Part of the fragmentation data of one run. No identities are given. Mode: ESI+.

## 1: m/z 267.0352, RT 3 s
Strong:
73.0473; 91.0578; 227.0224; 229.0014; 252.9830; 265.0197; 267.0348
Weak:
114.0737; 211.0266; 225.0429; 247.0113; 248.9884; 250.9695; 251.0045

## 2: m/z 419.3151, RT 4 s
Strong:
57.0706; 71.0861; 85.1016; 149.0233
Weak:
224.7717; 265.0662

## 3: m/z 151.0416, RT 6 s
Strong:
92.9741; 95.0339; 95.0858; 100.9360; 109.0649; 109.1017; 123.0803; 151.0416

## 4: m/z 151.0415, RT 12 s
Strong:
67.0548; 81.0704; 93.0548; 95.0860; 100.9360; 105.0699; 109.0649; 109.1011; 151.0415

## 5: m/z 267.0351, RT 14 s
Strong:
73.0473; 91.0577; 227.0219; 229.0011; 252.9829; 265.0194; 267.0350
Weak:
114.0734; 211.0271; 225.0416; 247.0121; 248.9886; 251.0044

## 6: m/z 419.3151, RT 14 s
Strong:
57.0705; 71.0861; 85.1016; 149.0232
Weak:
64.0344; 167.0337; 218.7903; 270.0605; 305.7394; 314.1725

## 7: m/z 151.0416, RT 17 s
Strong:
93.0544; 95.0857; 100.9357; 109.0641; 151.0417

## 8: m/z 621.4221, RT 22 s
Strong:
74.0970; 183.1621; 185.1589
Weak:
147.1852; 269.8023; 303.3140; 395.0810; 524.4658

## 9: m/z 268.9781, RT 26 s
Strong:
268.9772
Weak:
91.0572; 145.9247; 149.0117; 245.8564

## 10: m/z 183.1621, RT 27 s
Strong:
74.0969; 164.9845
Weak:
57.0705; 90.9037; 108.9145; 116.9663; 120.9137; 126.9241; 134.9294; 138.9239; 146.9736; 152.9400; 170.9763

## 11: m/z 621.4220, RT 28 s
Strong:
74.0969; 183.1621; 185.1597
Weak:
88.0304; 147.1861; 153.8571; 303.3134; 303.3465; 381.2116

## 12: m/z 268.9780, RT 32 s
Strong:
268.9771
Weak:
73.0472; 80.9411; 91.0575; 131.0019; 149.0117; 177.0070; 194.9372; 224.2644; 266.9976

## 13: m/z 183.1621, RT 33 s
Strong:
57.0706; 74.0970; 164.9844
Weak:
90.9037; 108.9139; 116.9664; 120.9140; 126.9247; 134.9298; 138.9243; 146.9741; 152.9398; 155.9747

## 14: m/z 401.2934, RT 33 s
Strong:
74.0969; 183.1627; 216.7606
Weak:
216.7860; 303.3121

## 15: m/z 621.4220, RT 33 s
Strong:
74.0970; 147.1851; 183.1621; 185.1585

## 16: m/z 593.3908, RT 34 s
Strong:
74.0969; 183.1618; 185.1589; 224.2672
Weak:
146.9486; 147.1869; 216.9962; 521.3400

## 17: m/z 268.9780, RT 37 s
Strong:
268.9769
Weak:
134.8754; 134.8869; 149.0120; 177.0062; 200.9838; 224.2549

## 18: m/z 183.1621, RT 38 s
Strong:
74.0969; 152.9399; 164.9844
Weak:
57.0704; 90.9036; 108.9141; 116.9660; 120.9142; 126.9245; 134.9292; 138.9241; 146.9738; 170.9765

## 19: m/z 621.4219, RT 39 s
Strong:
74.0969; 147.1859; 183.1622; 185.1595
Weak:
127.0963; 141.1341; 192.0318; 224.2727; 265.0062; 298.2494; 538.8721

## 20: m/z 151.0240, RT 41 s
Strong:
67.0548; 93.0377; 95.0861; 102.9563; 103.0242; 107.0854; 109.0651; 109.9033; 117.9662; 123.0803; 133.0349; 141.8460; 151.0242

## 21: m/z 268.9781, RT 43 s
Strong:
268.9772
Weak:
73.0472; 91.0580; 149.0116; 177.0067; 231.7685; 243.0701; 260.9356

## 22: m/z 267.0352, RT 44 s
Strong:
73.0474; 91.0578; 224.2622; 227.0246; 229.0011; 240.9474; 252.9836; 265.0194; 267.0314
Weak:
50.9560; 235.8361; 253.9127

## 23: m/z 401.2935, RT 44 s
Strong:
74.0970; 183.1622; 216.7851
Weak:
147.1857; 216.7590; 303.3203

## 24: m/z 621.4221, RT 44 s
Strong:
74.0970; 183.1623; 185.1593
Weak:
147.1854; 356.9552; 437.4131

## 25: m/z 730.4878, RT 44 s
Strong:
74.0970; 147.1858; 183.1620; 185.1593
Weak:
303.3152; 303.3514

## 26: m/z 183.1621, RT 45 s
Strong:
74.0970; 164.9844
Weak:
57.0705; 90.9038; 108.9143; 113.9636; 116.9662; 120.9141; 126.9246; 134.9294; 138.9239; 146.9736; 152.9402; 170.9765

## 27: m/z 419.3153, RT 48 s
Strong:
57.0705; 71.0861; 74.0971; 85.1015; 149.0233; 218.0096
Weak:
62.0565; 74.0183; 111.9914; 233.1499; 244.9871; 303.3156; 357.2093; 366.9026

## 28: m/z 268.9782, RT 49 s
Strong:
268.9774
Weak:
55.0451; 73.0473; 91.0573; 131.0015; 149.0117; 157.8658; 177.0067; 195.0169

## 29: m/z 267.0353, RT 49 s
Strong:
61.9874; 73.0473; 91.0578; 144.9120; 216.7812; 229.0011; 250.2021; 252.9836; 265.0194; 267.0327

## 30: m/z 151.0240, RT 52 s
Strong:
100.0248; 103.0242; 121.0347; 128.0192; 133.0346; 151.0237
Weak:
68.9830; 82.0143; 85.0139; 88.9648; 95.0858; 105.0034; 115.0243; 118.0352; 146.0294

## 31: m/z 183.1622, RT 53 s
Strong:
57.0706; 74.0969; 90.9038; 120.9135; 138.9245; 146.9737; 152.9400; 164.9842
Weak:
72.9376; 90.9484; 108.9138; 116.9651; 126.9239; 134.9291; 142.9817; 155.9741; 164.9393; 170.9768

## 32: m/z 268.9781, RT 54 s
Strong:
268.9773
Weak:
71.0925; 73.0470; 76.0801; 131.0013; 149.0119; 177.0067; 220.2600

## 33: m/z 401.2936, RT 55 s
Strong:
74.0969; 183.1622; 216.7658
Weak:
216.7918; 303.3185

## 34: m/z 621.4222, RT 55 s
Strong:
74.0969; 183.1625; 218.1689
Weak:
147.1858; 185.1592; 279.8307; 475.2612; 477.3448; 483.3254; 546.1465

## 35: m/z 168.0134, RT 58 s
Strong:
116.9661; 129.9857; 130.9818; 144.9973
Weak:
70.0659; 112.9710; 115.9701; 134.1256; 153.9974; 156.0007

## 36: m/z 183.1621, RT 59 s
Strong:
74.0970; 144.9972; 160.0136; 164.9843
Weak:
57.0706; 90.9036; 108.9139; 116.9663; 120.9141; 130.9816; 134.9289; 138.9243; 146.9739; 152.9401; 159.0128

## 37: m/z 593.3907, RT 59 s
Strong:
74.0970; 183.1621
Weak:
72.0486; 147.1857; 155.8196; 185.1590; 258.8619; 261.8006; 529.7792

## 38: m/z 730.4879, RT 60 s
Strong:
74.0969; 147.1861; 183.1621; 185.1593
Weak:
291.0854; 294.2247; 303.3102; 303.3424; 702.5735

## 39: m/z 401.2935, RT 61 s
Strong:
74.0969; 183.1621; 216.7788
Weak:
147.1857; 303.3214

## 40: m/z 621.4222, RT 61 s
Strong:
74.0969; 147.1852; 183.1621; 185.1586
Weak:
338.2276

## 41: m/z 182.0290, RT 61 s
Strong:
116.9662; 130.9818; 144.9973; 159.0129
Weak:
80.9455; 98.9560; 156.9973; 175.0075; 182.0285

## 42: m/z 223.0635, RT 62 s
Strong:
56.9654; 73.0473; 91.0576; 131.0015; 149.0122; 167.0225; 207.0331; 209.0124; 223.0651
Weak:
67.9732; 100.9913; 157.8793; 187.8263; 201.9211

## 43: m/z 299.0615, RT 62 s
Strong:
282.9942; 283.0298; 285.0299; 299.0637
Weak:
51.0024; 73.0473; 221.0465; 221.0656; 239.7654; 287.0436

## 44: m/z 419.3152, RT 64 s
Strong:
57.0704; 71.0861; 74.0972; 85.1018; 149.0234; 218.0178; 303.3329
Weak:
56.0695; 133.0689; 137.0995; 140.9236

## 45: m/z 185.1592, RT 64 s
Strong:
57.0704; 74.0970; 92.9008; 122.9121; 154.9368; 162.9632; 164.9843; 166.9857
Weak:
55.0859; 95.0167; 110.9109; 118.9635; 128.9219; 140.9220; 144.9971; 146.9730; 146.9941; 161.9678; 174.0998

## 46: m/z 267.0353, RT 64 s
Strong:
73.0472; 91.0575; 229.0004

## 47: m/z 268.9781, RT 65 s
Strong:
268.9774
Weak:
59.0733; 131.0018; 149.0128; 177.0070; 224.2735; 249.0558

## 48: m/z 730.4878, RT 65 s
Strong:
74.0970; 147.1855; 183.1620; 185.1589
Weak:
79.8823; 103.0614; 221.9895; 227.1005; 307.1454

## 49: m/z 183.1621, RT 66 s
Strong:
74.0969; 120.9139; 144.9974; 152.9400; 160.0139; 164.9843
Weak:
57.0705; 90.9036; 108.9142; 116.9657; 126.9251; 130.9818; 134.9292; 138.9251; 146.9741; 159.0134

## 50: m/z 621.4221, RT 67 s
Strong:
74.0969; 183.1621; 185.1588
Weak:
104.0227; 147.1855

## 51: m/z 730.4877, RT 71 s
Strong:
74.0970; 147.1849; 183.1621; 185.1593
Weak:
55.8949; 62.9626; 220.2716; 292.2282; 414.6685

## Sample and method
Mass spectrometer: Q Exactive HF
Sample: run type: blank
Project: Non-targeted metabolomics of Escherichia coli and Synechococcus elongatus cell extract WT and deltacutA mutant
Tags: CutA, PII-like
